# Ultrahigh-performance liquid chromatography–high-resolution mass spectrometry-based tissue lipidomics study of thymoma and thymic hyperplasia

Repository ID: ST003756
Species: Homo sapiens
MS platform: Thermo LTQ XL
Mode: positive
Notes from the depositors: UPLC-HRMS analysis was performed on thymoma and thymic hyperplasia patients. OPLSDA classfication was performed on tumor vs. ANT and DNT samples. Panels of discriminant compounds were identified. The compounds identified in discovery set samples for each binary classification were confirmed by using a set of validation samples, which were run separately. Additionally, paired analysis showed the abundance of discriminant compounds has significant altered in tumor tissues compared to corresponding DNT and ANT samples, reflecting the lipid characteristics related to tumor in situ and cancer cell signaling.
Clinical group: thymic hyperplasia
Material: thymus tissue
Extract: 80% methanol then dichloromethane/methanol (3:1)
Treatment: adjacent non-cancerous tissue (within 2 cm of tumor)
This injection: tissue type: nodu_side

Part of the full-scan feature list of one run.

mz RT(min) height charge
708.560 8.51 8.9e3 1
708.401 8.51 4.4e3 -
708.618 8.51 4.2e3 -
680.418 8.51 3.3e3 -
708.491 8.52 1.9e4 -
708.553 8.52 9.4e3 1
708.391 8.52 3.0e3 -
699.565 8.52 3.0e3 -
794.977 8.54 3.8e3 -
680.540 8.54 3.5e3 -
103.111 8.56 2.4e4 -
658.538 8.56 1.0e4 -
686.569 8.56 9.0e3 1
610.537 8.56 7.2e3 -
684.554 8.56 3.3e3 -
178.037 8.56 3.3e3 -
196.865 8.57 8.3e3 -
708.470 8.57 7.2e3 -
198.751 8.57 3.9e3 -
713.588 8.57 2.8e3 -
607.382 8.59 5.5e3 -
719.602 8.59 3.8e3 -
495.239 8.59 3.4e3 -
607.362 8.59 3.2e3 -
496.235 8.61 3.1e3 -
637.557 8.63 8.8e3 -
151.096 8.63 6.4e3 -
712.584 8.63 3.6e3 -
324.216 8.65 1.8e4 1
746.593 8.66 3.6e3 -
636.554 8.68 2.2e4 -
611.606 8.68 4.1e3 1
726.541 8.70 5.8e3 1
146.165 8.70 3.9e3 -
752.555 8.72 1.2e4 1
560.499 8.72 3.8e3 -
520.506 8.77 1.8e4 1
734.678 8.77 6.9e3 -
734.454 8.77 5.5e3 1
198.748 8.77 5.2e3 -
734.430 8.77 4.7e3 -
756.548 8.79 1.8e4 1
850.534 8.79 1.3e4 1
734.658 8.79 7.5e3 -
799.600 8.79 3.8e3 -
429.141 8.79 3.4e3 -
538.499 8.79 3.2e3 -
965.562 8.79 3.0e3 -
984.514 8.79 3.0e3 -
801.566 8.80 6.0e3 -
736.598 8.80 5.2e3 -
735.493 8.80 4.9e3 -
736.609 8.80 3.7e3 -
198.735 8.80 3.4e3 -
734.778 8.80 2.9e3 -
608.522 8.82 1.8e4 1
814.555 8.82 1.3e4 1
183.644 8.82 8.8e3 -
822.539 8.82 5.7e3 1
641.625 8.82 3.7e3 -
734.793 8.82 3.5e3 -
735.435 8.82 3.1e3 -
521.511 8.84 5.2e3 -
734.808 8.84 3.7e3 -
735.468 8.84 3.5e3 -
734.819 8.84 3.5e3 -
890.527 8.84 3.0e3 1
734.492 8.85 7.8e3 -
183.895 8.85 4.1e3 -
115.086 8.85 3.0e3 -
802.570 8.85 2.9e3 -
734.593 8.87 4.3e4 1
768.549 8.87 1.7e4 -
734.518 8.87 1.7e4 1
196.864 8.87 1.2e4 -
798.597 8.87 9.4e3 -
640.621 8.87 8.0e3 -
735.483 8.87 4.9e3 -
735.658 8.87 4.9e3 -
429.154 8.87 4.1e3 -
734.335 8.87 3.0e3 -
730.538 8.87 3.0e3 -
198.751 8.87 2.8e3 -
734.545 8.89 4.3e4 1
760.631 8.89 2.2e4 1
734.642 8.89 1.2e4 -
196.861 8.89 1.2e4 -
735.633 8.89 7.9e3 -
918.521 8.89 4.5e3 -
753.585 8.89 3.0e3 -
760.614 8.90 5.8e4 1
760.560 8.90 5.5e4 1
734.602 8.90 4.7e4 1
760.551 8.90 4.0e4 1
761.552 8.90 1.8e4 1
760.501 8.90 9.3e3 1
734.858 8.90 4.0e3 -
191.085 8.90 3.7e3 -
1010.529 8.90 3.4e3 -
760.287 8.90 3.0e3 2
186.854 8.90 3.0e3 -
794.972 8.92 4.5e3 -
944.537 8.92 4.1e3 -
916.542 8.92 3.8e3 1
761.475 8.92 3.3e3 -
144.102 8.92 3.2e3 -
760.833 8.92 3.0e3 -
769.553 8.94 9.5e3 -
759.581 8.94 3.2e3 -
760.374 8.94 3.0e3 -
782.564 8.95 2.1e4 1
876.550 8.95 1.3e4 1
190.148 8.95 9.5e3 -
761.535 8.95 9.5e3 -
273.493 8.95 7.1e3 -
848.554 8.95 4.8e3 1
890.652 8.95 3.8e3 -
760.382 8.95 3.5e3 3
198.741 8.97 7.7e3 -
810.491 8.97 6.0e3 -
810.704 8.97 4.9e3 -
927.568 8.97 4.7e3 -
851.622 8.97 4.5e3 -
190.399 8.97 4.4e3 -
227.164 8.97 3.1e3 -
283.741 8.99 9.2e3 -
761.525 8.99 8.8e3 -
760.474 8.99 6.8e3 -
760.414 8.99 5.7e3 3
760.706 8.99 5.6e3 -
794.955 8.99 4.6e3 -
810.452 8.99 4.0e3 -
760.344 8.99 3.9e3 2
810.475 8.99 3.6e3 -
810.738 8.99 3.5e3 -
202.903 8.99 3.3e3 -
810.463 8.99 3.2e3 -
832.578 9.00 1.0e4 1
564.532 9.00 9.0e3 1
758.623 9.00 8.5e3 -
760.761 9.00 5.0e3 -
774.250 9.00 3.9e3 1
761.724 9.00 3.0e3 -
744.597 9.02 1.1e4 1
202.652 9.02 6.7e3 -
760.737 9.02 4.9e3 -
762.540 9.02 2.9e3 -
794.567 9.04 8.7e3 1
998.282 9.04 4.0e3 -
609.590 9.04 3.3e3 -
810.631 9.05 2.9e4 1
810.566 9.05 2.7e4 1
810.640 9.05 1.8e4 1
760.638 9.05 1.5e4 -
810.656 9.05 1.2e4 1
810.538 9.05 8.3e3 1
810.498 9.05 6.1e3 1
760.749 9.05 4.2e3 -
810.781 9.05 3.6e3 -
810.572 9.07 2.6e4 1
757.620 9.07 1.9e4 -
814.608 9.07 1.0e4 -
810.682 9.07 7.5e3 1
810.720 9.07 4.8e3 1
926.564 9.09 7.1e3 -
810.690 9.09 6.7e3 1
760.694 9.09 6.7e3 -
639.493 9.09 5.2e3 1
852.628 9.09 3.6e3 -
783.634 9.10 7.0e3 1
999.284 9.10 4.6e3 1
663.589 9.10 3.2e3 -
810.758 9.10 3.1e3 -
796.618 9.12 9.0e3 1
146.164 9.12 4.8e3 -
429.165 9.12 3.8e3 -
1026.316 9.14 3.4e3 1
786.544 9.16 4.1e3 -
550.626 9.17 5.5e3 -
191.085 9.17 3.1e3 -
636.554 9.19 1.2e4 1
196.864 9.19 7.6e3 -
550.553 9.19 6.4e3 1
620.595 9.19 5.9e3 -
117.101 9.19 2.9e3 -
582.579 9.21 1.6e4 1
782.602 9.22 3.4e3 1
786.569 9.24 7.2e3 -
670.184 9.24 3.8e3 1
787.633 9.24 3.8e3 -
600.517 9.24 3.7e3 -
810.531 9.24 2.8e3 -
566.548 9.26 3.5e4 1
156.149 9.26 4.1e3 -
809.649 9.28 5.1e3 -
159.149 9.28 3.4e3 -
167.154 9.30 4.5e3 -
145.169 9.35 6.6e4 -
862.627 9.37 3.8e3 1
198.749 9.39 3.0e3 -
582.590 9.44 1.0e4 1
786.504 9.44 5.6e3 1
692.520 9.44 5.3e3 1
786.441 9.44 4.9e3 -
874.570 9.44 3.9e3 1
787.499 9.44 3.2e3 -
813.616 9.46 6.9e4 1
787.650 9.46 8.1e3 -
537.532 9.46 5.3e3 -
198.746 9.46 4.5e3 -
787.726 9.46 2.9e3 -
786.359 9.46 2.8e3 3
808.578 9.48 1.5e4 1
787.632 9.48 1.2e4 1
196.652 9.48 7.0e3 -
592.564 9.48 5.3e3 1
906.255 9.48 3.3e3 -
196.903 9.48 3.2e3 -
786.830 9.48 3.1e3 -
902.565 9.50 1.0e4 1
786.393 9.50 2.9e3 3
786.675 9.51 1.2e4 1
786.538 9.51 1.1e4 1
786.484 9.51 5.9e3 1
786.469 9.51 4.9e3 -
786.628 9.53 2.8e4 -
786.494 9.53 7.2e3 -
840.570 9.53 5.3e3 -
942.558 9.53 3.7e3 -
970.553 9.53 3.4e3 -
429.187 9.53 3.1e3 -
786.422 9.53 3.0e3 2
787.704 9.55 3.3e3 -
794.966 9.55 3.2e3 -
198.743 9.57 5.2e3 -
786.730 9.57 4.1e3 -
786.566 9.59 2.2e4 1
786.643 9.59 1.5e4 -
198.749 9.59 3.8e3 -
750.587 9.59 3.5e3 -
748.583 9.64 5.2e4 1
768.532 9.64 1.4e4 -
682.360 9.64 3.9e3 1
728.601 9.66 1.8e4 1
720.542 9.66 9.7e3 -
151.061 9.66 3.2e3 -
244.190 9.66 2.8e3 -
686.569 9.67 1.5e4 1
660.553 9.67 7.5e3 1
773.658 9.67 5.0e3 1
769.590 9.67 3.7e3 -
488.392 9.67 2.8e3 -
113.107 9.69 6.9e4 -
132.101 9.69 6.9e4 -
794.566 9.69 6.3e4 1
540.533 9.69 2.0e4 1
688.585 9.69 1.5e4 1
786.566 9.69 1.1e4 -
196.863 9.69 7.3e3 -
884.518 9.69 6.2e3 1
658.538 9.69 5.8e3 -
972.493 9.69 5.7e3 1
585.591 9.69 5.4e3 1
856.523 9.69 4.2e3 1
750.599 9.69 3.9e3 1
644.595 9.69 3.8e3 1
627.498 9.69 2.9e3 -
790.531 9.71 1.1e4 1
659.541 9.71 4.0e3 -
627.512 9.71 3.8e3 -
768.621 9.71 3.0e3 1
906.501 9.73 3.3e3 -
624.553 9.73 3.1e3 1
684.553 9.74 5.3e3 1
820.617 9.74 4.1e3 1
712.585 9.76 8.8e3 1
275.277 9.76 4.7e3 -
144.101 9.80 9.8e3 -
808.592 9.82 3.3e3 -
784.582 9.84 4.9e3 -
178.036 9.84 3.5e3 -
796.617 9.86 1.1e4 1
115.122 9.88 5.7e4 -
733.620 9.89 4.3e4 1
822.634 9.89 4.2e3 -
145.169 9.91 7.0e4 -
776.612 9.91 4.2e3 -
832.237 9.91 2.8e3 -
114.091 9.93 1.2e4 -
718.570 9.97 3.0e3 1
523.598 9.97 2.8e3 -
198.751 9.99 4.7e3 -
141.113 10.01 1.3e4 -
384.934 10.03 9.0e3 -
584.558 10.03 3.5e3 -
685.163 10.03 3.4e3 -
522.595 10.04 8.5e3 -
131.117 10.04 3.6e3 -
836.612 10.06 1.2e4 1
770.566 10.06 6.8e3 1
788.617 10.08 3.3e3 -
685.169 10.10 1.6e4 -
794.984 10.10 3.2e3 -
684.138 10.12 9.5e3 -
684.276 10.12 7.9e3 1
686.133 10.12 4.4e3 -
552.533 10.12 3.8e3 -
740.262 10.13 2.4e4 1
685.142 10.13 7.4e3 -
766.532 10.13 3.7e3 -
748.582 10.15 3.8e4 1
690.191 10.15 9.8e3 -
686.160 10.15 8.5e3 1
171.053 10.15 7.3e3 -
171.303 10.15 5.8e3 2
686.120 10.15 3.0e3 -
838.628 10.17 1.4e4 1
687.224 10.17 1.1e4 1
685.149 10.17 9.0e3 -
685.260 10.17 8.7e3 1
812.579 10.17 7.0e3 1
171.552 10.17 3.8e3 -
198.740 10.17 3.7e3 -
685.100 10.17 3.4e3 -
744.521 10.17 3.0e3 -
713.254 10.17 3.0e3 -
684.181 10.18 3.4e4 -
684.254 10.18 9.3e3 -
684.268 10.18 7.9e3 -
686.143 10.18 6.3e3 1
461.270 10.18 2.8e3 -
813.645 10.18 2.8e3 -
745.617 10.20 9.1e3 -
684.118 10.20 6.9e3 1
684.296 10.20 6.0e3 1
198.745 10.20 5.8e3 -
685.116 10.20 5.0e3 -
717.224 10.20 4.4e3 -
684.105 10.20 4.3e3 1
684.078 10.20 4.3e3 3
685.241 10.22 9.8e3 -
684.289 10.22 7.6e3 1
686.241 10.22 7.3e3 -
684.126 10.22 6.3e3 1
684.111 10.22 5.6e3 -
685.292 10.22 5.0e3 1
794.975 10.22 3.8e3 -
965.751 10.22 3.5e3 -
684.984 10.22 2.9e3 3
684.144 10.24 9.9e3 -
196.857 10.24 8.1e3 -
273.493 10.24 5.6e3 -
198.746 10.24 4.6e3 -
685.275 10.24 4.0e3 -
684.049 10.24 3.3e3 3
750.587 10.25 4.0e3 -
111.091 10.29 4.8e4 -
685.157 10.29 5.5e3 -
666.637 10.29 4.6e3 -
228.149 10.29 4.0e3 -
429.231 10.29 2.9e3 -
774.598 10.31 4.1e4 1
685.176 10.31 1.3e4 -
812.642 10.31 4.3e3 -
812.582 10.31 3.2e3 1
790.556 10.34 3.6e4 1
716.236 10.34 4.5e3 -
688.216 10.36 5.9e3 -
792.562 10.40 4.1e3 -
158.117 10.40 3.2e3 -
132.101 10.41 6.6e4 -
824.613 10.41 2.9e3 -
768.573 10.43 1.1e4 -
796.604 10.45 2.0e4 1
586.537 10.45 4.1e3 -
829.675 10.47 3.9e3 -
769.575 10.49 5.1e3 -
778.571 10.49 3.7e3 -
746.566 10.49 3.4e3 -
830.679 10.56 2.9e3 -
132.101 10.58 6.5e4 -
111.091 10.58 4.7e4 -
662.569 10.58 1.4e4 1
634.538 10.58 8.1e3 1
754.571 10.58 7.7e3 -
822.632 10.62 5.1e3 1
198.741 10.62 3.1e3 -
596.552 10.64 4.6e3 -
102.125 10.64 4.4e3 -
596.646 10.64 4.3e3 -
755.574 10.64 3.3e3 -
784.582 10.65 2.7e4 1
550.626 10.65 6.6e3 -
196.859 10.67 6.6e3 -
660.553 10.69 1.2e4 1
796.619 10.71 5.3e4 1
596.581 10.71 1.0e4 -
596.627 10.71 6.0e3 1
198.746 10.71 4.3e3 -
688.585 10.73 2.1e4 1
